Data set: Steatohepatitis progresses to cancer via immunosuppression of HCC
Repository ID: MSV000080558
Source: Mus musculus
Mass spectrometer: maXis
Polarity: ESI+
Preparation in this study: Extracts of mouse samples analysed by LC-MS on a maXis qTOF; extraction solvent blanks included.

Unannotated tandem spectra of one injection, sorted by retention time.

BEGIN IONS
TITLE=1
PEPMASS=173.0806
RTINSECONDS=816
173.081 100
130.092 5
130.061 11
END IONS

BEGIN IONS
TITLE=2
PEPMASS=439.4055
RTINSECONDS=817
439.406 100
437.440 8
437.218 8
420.804 9
385.167 9
371.168 10
345.169 8
338.367 17
313.271 15
254.151 5
243.941 7
239.154 14
125.093 11
END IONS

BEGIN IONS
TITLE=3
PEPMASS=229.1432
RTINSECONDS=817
229.144 100
199.104 9
190.905 7
184.986 7
184.891 5
163.964 11
160.034 7
149.076 6
148.091 16
95.046 10
90.978 6
END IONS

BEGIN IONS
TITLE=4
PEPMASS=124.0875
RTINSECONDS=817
124.088 100
83.061 3
END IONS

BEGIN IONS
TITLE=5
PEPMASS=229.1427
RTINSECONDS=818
229.142 100
211.171 5
206.021 5
204.098 6
202.902 4
189.991 8
186.984 15
182.194 5
181.978 10
163.971 8
90.976 12
82.106 6
END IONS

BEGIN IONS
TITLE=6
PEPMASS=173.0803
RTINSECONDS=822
173.080 100
130.059 20
87.042 4
END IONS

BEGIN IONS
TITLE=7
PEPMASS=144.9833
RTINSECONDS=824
144.985 92
133.956 10
131.966 6
123.962 12
121.966 100
117.987 7
116.946 3
103.960 6
END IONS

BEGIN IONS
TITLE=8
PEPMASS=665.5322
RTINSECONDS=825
665.532 100
663.463 5
662.528 5
662.456 6
654.299 3
652.885 3
603.186 3
423.771 3
413.248 3
409.772 3
380.752 4
353.273 4
351.269 3
311.298 3
305.254 3
294.316 4
278.938 4
245.154 3
213.142 3
171.117 3
163.150 3
110.109 3
END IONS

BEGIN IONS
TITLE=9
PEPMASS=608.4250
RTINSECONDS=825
608.420 100
606.475 5
606.435 4
605.604 4
605.529 11
571.509 4
525.415 7
523.545 4
511.415 7
485.357 7
438.288 7
411.373 4
350.253 5
341.339 8
299.331 6
264.249 5
213.116 5
184.089 4
175.035 4
140.147 7
123.120 5
107.087 4
END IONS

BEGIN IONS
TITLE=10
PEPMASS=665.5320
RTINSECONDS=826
665.536 100
664.023 2
663.515 3
663.466 2
663.422 3
662.513 6
662.445 4
654.729 3
631.447 2
621.395 2
608.432 3
539.336 2
523.469 5
460.880 3
439.210 2
422.271 2
377.266 2
371.259 5
208.063 3
175.136 3
151.125 3
115.035 3
END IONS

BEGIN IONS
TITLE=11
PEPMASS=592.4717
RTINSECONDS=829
592.475 100
590.475 44
589.521 4
577.469 7
577.444 6
576.443 38
550.429 4
549.417 5
548.405 10
527.107 5
525.310 4
385.966 4
337.172 4
311.325 5
310.300 4
300.299 4
270.881 5
251.747 4
238.087 4
217.152 8
202.126 13
188.109 5
END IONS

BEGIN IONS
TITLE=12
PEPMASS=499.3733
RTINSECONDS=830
499.376 100
497.543 3
497.246 1
496.577 4
496.538 3
496.489 1
494.287 1
416.203 1
412.324 2
411.321 4
388.877 1
254.282 1
247.097 2
243.090 1
226.955 1
196.862 2
175.112 2
151.036 2
147.042 1
142.023 1
133.162 1
133.026 18
END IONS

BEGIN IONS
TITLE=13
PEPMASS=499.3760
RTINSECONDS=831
499.376 100
497.557 3
497.498 1
497.361 1
496.570 7
496.296 1
478.490 1
465.542 1
440.026 1
414.958 1
412.146 1
411.324 6
393.175 1
330.084 1
327.885 1
298.027 2
277.160 1
230.248 1
219.110 1
202.218 1
133.088 1
133.025 26
END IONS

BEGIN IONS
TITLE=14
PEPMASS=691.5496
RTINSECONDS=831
691.550 100
689.621 2
689.552 3
688.561 3
672.471 1
652.783 1
651.047 1
648.436 1
623.480 1
612.991 1
602.484 1
499.411 1
491.049 1
467.306 1
447.286 1
415.283 1
396.932 1
353.273 3
336.983 2
322.221 2
215.147 1
97.100 1
END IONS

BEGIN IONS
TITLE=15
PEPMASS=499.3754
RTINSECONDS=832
499.374 100
497.553 5
497.495 1
497.288 1
496.567 7
480.374 1
453.253 1
446.374 1
442.391 1
426.362 2
413.352 1
412.325 1
411.320 2
343.378 1
335.171 1
298.753 1
255.288 1
249.109 1
151.040 1
147.039 1
133.023 15
119.003 1
END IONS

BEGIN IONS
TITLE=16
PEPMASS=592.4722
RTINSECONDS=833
592.472 100
590.476 8
590.399 2
589.561 2
589.414 2
578.440 2
577.450 12
576.447 21
564.448 3
563.427 1
562.431 2
550.422 2
548.411 5
529.818 1
525.430 2
310.309 3
217.147 5
203.131 3
202.126 13
188.111 5
175.102 2
90.976 2
END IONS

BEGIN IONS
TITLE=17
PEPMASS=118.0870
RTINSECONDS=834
118.085 100
97.148 11
END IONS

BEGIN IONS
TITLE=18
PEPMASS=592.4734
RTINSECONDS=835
592.473 100
590.467 8
590.406 2
589.567 1
589.387 1
578.455 2
577.552 1
577.444 9
576.440 18
563.426 2
550.430 2
549.411 2
548.412 4
534.400 1
533.421 2
326.180 1
282.316 1
217.149 4
216.137 1
202.124 9
188.108 5
174.097 2
END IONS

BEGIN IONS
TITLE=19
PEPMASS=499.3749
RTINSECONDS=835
499.375 100
497.555 9
497.471 2
497.275 4
497.234 2
496.572 15
496.323 2
482.268 2
477.856 2
411.328 3
319.372 2
255.286 2
254.283 6
237.221 2
226.955 2
175.068 3
133.103 3
133.026 22
132.985 3
121.099 2
119.006 8
104.996 3
END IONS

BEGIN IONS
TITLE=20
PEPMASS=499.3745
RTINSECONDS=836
499.376 100
497.278 2
496.576 9
496.538 5
479.283 3
464.506 3
462.831 5
450.514 3
412.343 4
411.332 5
361.312 3
284.818 4
255.209 3
254.281 3
249.197 3
224.943 2
211.098 2
190.089 2
185.893 2
163.149 2
133.024 25
104.994 3
END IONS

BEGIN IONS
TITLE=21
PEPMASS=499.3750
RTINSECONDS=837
499.376 100
497.562 3
497.412 2
497.174 2
496.564 13
462.282 2
425.333 2
412.328 3
411.342 2
409.280 2
352.996 3
352.157 2
287.304 2
254.288 7
226.951 2
221.074 2
193.160 2
147.038 2
146.017 2
133.024 22
119.008 4
104.993 2
END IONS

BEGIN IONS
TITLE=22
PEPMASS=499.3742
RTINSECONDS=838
499.377 100
497.600 3
497.553 7
497.269 4
496.567 10
496.370 6
496.272 3
475.396 3
453.224 3
427.790 4
380.969 3
279.144 2
244.969 3
226.260 3
202.213 4
158.963 5
151.029 2
149.124 3
134.028 6
133.025 22
119.008 3
105.994 2
END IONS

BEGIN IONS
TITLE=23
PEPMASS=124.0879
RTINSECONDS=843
124.087 100
96.066 1
END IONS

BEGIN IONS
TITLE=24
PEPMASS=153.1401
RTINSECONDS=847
153.141 100
124.086 3
109.078 5
END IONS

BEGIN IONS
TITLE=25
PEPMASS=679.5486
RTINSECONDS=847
679.549 100
677.787 2
677.636 2
677.524 3
677.449 3
677.414 3
676.584 2
662.638 2
660.692 2
641.151 2
614.460 2
571.599 2
563.362 1
546.718 2
537.490 2
415.946 3
349.280 1
339.258 2
293.948 2
282.324 1
185.113 2
109.016 3
END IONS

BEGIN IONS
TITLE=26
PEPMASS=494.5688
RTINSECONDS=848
494.568 100
492.836 3
492.535 2
492.505 2
492.387 2
491.870 3
476.983 2
469.148 3
358.234 3
349.146 3
343.192 2
324.365 2
283.323 3
270.315 5
255.287 3
240.269 2
226.254 2
220.262 2
175.038 2
174.149 3
143.000 3
133.024 2
END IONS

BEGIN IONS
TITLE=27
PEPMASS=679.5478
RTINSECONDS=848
679.550 100
677.851 2
677.619 2
677.452 4
677.411 3
677.028 2
676.764 4
676.556 3
676.480 4
638.274 2
618.077 2
596.849 2
572.899 2
563.074 2
554.374 1
537.483 3
507.872 2
468.811 2
467.819 2
339.250 2
215.142 1
137.128 2
END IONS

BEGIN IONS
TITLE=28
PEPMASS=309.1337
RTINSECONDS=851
309.136 100
307.164 11
307.131 12
258.921 10
243.991 6
199.177 9
175.040 11
149.103 8
113.060 9
END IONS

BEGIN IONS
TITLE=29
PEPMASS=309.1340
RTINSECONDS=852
309.134 100
307.150 6
245.221 5
242.003 6
220.049 6
218.015 5
201.066 6
190.123 8
175.046 11
139.989 8
137.056 8
79.051 10
END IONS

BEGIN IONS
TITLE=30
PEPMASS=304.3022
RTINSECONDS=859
304.305 100
302.312 22
302.137 12
280.902 5
239.023 9
212.238 10
175.034 9
168.033 8
91.052 12
85.093 11
END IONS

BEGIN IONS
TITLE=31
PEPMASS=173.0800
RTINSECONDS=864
173.080 100
133.935 7
133.077 8
127.129 15
104.046 14
END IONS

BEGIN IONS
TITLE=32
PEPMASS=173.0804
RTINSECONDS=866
173.081 100
160.098 7
145.079 9
130.062 17
104.009 8
87.092 7
END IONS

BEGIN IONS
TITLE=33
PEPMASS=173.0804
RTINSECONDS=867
173.081 100
157.071 5
130.061 10
116.081 7
105.066 7
END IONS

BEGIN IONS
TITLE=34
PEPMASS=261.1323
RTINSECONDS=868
261.132 100
259.183 10
247.137 10
240.882 8
218.144 9
216.141 10
200.127 10
191.028 12
190.980 7
158.965 17
137.089 17
136.091 18
121.065 13
101.074 14
90.975 14
END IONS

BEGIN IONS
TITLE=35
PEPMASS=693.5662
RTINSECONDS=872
693.567 100
691.800 1
691.455 1
690.794 4
690.650 1
690.171 2
684.481 1
668.127 1
612.907 1
601.294 1
584.731 1
517.854 1
467.312 1
434.957 1
363.379 1
363.292 1
362.939 1
357.232 1
353.264 1
299.255 1
264.927 1
226.953 1
END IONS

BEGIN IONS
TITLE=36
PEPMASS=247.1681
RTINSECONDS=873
247.171 57
245.187 11
229.050 5
218.101 11
208.768 7
206.144 7
204.986 10
191.138 13
190.090 10
189.114 16
188.995 10
186.100 13
165.118 12
164.991 11
162.130 11
125.093 13
124.087 100
87.978 11
80.949 15
END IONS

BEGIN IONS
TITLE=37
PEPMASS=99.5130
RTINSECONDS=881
98.008 29
97.880 12
97.010 100
96.989 9
89.002 10
88.004 51
87.005 11
84.945 9
79.998 18
78.998 17
76.933 7
END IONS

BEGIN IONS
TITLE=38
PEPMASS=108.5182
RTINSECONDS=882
106.011 7
105.118 6
105.020 17
104.994 6
102.135 4
100.013 6
99.947 6
98.014 30
97.009 21
96.009 98
89.938 6
87.005 100
86.005 8
82.996 8
82.110 8
77.998 7
END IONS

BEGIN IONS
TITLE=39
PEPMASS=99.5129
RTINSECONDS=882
98.007 44
97.009 100
96.009 16
95.989 3
95.948 4
92.946 14
90.999 5
89.004 11
88.004 48
87.004 77
79.994 5
74.936 6
END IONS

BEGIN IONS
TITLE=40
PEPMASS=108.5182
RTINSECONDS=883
105.016 8
104.038 3
101.011 4
99.951 6
99.016 7
98.984 3
98.013 41
97.991 5
97.013 17
96.010 77
95.032 4
95.012 5
88.006 11
87.004 100
86.005 4
77.999 17
END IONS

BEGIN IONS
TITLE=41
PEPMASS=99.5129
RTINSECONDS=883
98.009 36
97.010 100
96.010 68
94.015 8
89.004 5
88.022 12
88.005 28
87.021 5
87.004 38
78.987 5
77.999 22
END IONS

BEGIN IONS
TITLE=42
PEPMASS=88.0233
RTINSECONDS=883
86.006 100
END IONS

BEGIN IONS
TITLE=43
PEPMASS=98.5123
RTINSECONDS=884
97.008 28
96.009 100
94.980 6
91.028 9
89.002 34
88.988 14
88.025 8
88.004 45
87.004 100
82.994 11
82.946 7
END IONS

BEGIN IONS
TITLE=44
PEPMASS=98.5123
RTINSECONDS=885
97.010 39
96.009 100
95.034 24
95.012 29
92.949 18
90.947 13
90.006 15
89.004 68
88.950 6
88.001 19
87.004 70
86.029 20
79.016 18
END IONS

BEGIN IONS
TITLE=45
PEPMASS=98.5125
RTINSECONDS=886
97.009 87
96.009 48
95.987 10
95.015 33
91.030 12
88.004 11
87.951 13
87.004 100
86.005 46
79.015 14
79.000 12
78.944 16
74.940 12
END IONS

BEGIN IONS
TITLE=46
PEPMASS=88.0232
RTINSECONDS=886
86.506 80
86.008 100
77.999 70
END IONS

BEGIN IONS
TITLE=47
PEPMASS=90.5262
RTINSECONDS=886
89.024 3
88.021 19
88.002 5
87.004 100
79.018 9
77.999 5
END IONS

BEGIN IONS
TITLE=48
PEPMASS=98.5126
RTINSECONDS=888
97.009 25
96.010 100
95.011 14
90.947 3
89.002 4
88.954 3
88.023 4
88.004 6
87.004 68
86.005 6
82.014 4
END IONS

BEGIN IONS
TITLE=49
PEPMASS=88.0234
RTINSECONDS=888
86.007 100
82.997 26
81.997 16
77.999 11
END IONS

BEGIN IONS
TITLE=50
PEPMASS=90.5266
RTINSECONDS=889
88.023 10
87.004 100
79.018 7
77.998 6
END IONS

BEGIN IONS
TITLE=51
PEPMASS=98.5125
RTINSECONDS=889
96.106 5
96.010 100
90.947 6
90.008 4
88.952 3
87.004 78
86.007 7
82.997 7
77.998 6
END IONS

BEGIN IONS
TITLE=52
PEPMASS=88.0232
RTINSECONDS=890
86.008 98
80.012 30
78.042 23
78.001 100
77.984 19
77.003 31
END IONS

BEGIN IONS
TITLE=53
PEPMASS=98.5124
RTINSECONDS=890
97.011 6
96.009 73
95.012 11
90.947 6
88.005 2
87.004 100
86.007 7
82.997 3
77.996 4
END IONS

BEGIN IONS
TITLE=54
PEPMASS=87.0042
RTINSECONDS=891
87.005 34
84.015 100
82.981 69
75.106 31
END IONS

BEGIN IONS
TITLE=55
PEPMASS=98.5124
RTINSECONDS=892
97.010 3
96.103 3
96.010 100
95.013 6
90.948 5
88.003 3
87.040 3
87.004 97
86.964 2
86.005 9
77.999 6
74.949 2
END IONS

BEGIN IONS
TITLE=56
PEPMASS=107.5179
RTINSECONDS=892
105.028 11
102.021 10
97.952 6
96.008 19
95.012 59
93.020 100
88.008 6
86.004 35
85.987 7
84.017 24
75.011 15
END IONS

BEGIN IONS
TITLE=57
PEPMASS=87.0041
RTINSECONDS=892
84.015 100
80.012 69
77.002 42
74.966 22
END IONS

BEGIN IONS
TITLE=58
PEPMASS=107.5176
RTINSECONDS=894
102.029 20
100.134 6
96.010 18
95.011 58
93.020 88
87.010 12
86.005 100
85.875 17
84.015 62
78.002 15
END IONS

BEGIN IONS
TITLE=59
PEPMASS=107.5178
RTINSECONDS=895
105.033 7
102.027 18
100.992 7
97.007 11
96.025 12
96.005 16
95.117 8
95.032 12
95.016 25
94.011 9
93.020 100
91.949 11
88.021 11
87.009 16
86.007 95
84.015 23
82.981 12
74.977 7
END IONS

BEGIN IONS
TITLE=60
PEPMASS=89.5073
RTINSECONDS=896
88.004 2
87.004 100
86.006 12
77.999 9
END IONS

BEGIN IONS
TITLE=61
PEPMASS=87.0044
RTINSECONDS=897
87.005 100
84.960 11
84.016 2
78.073 2
77.998 11
76.999 3
END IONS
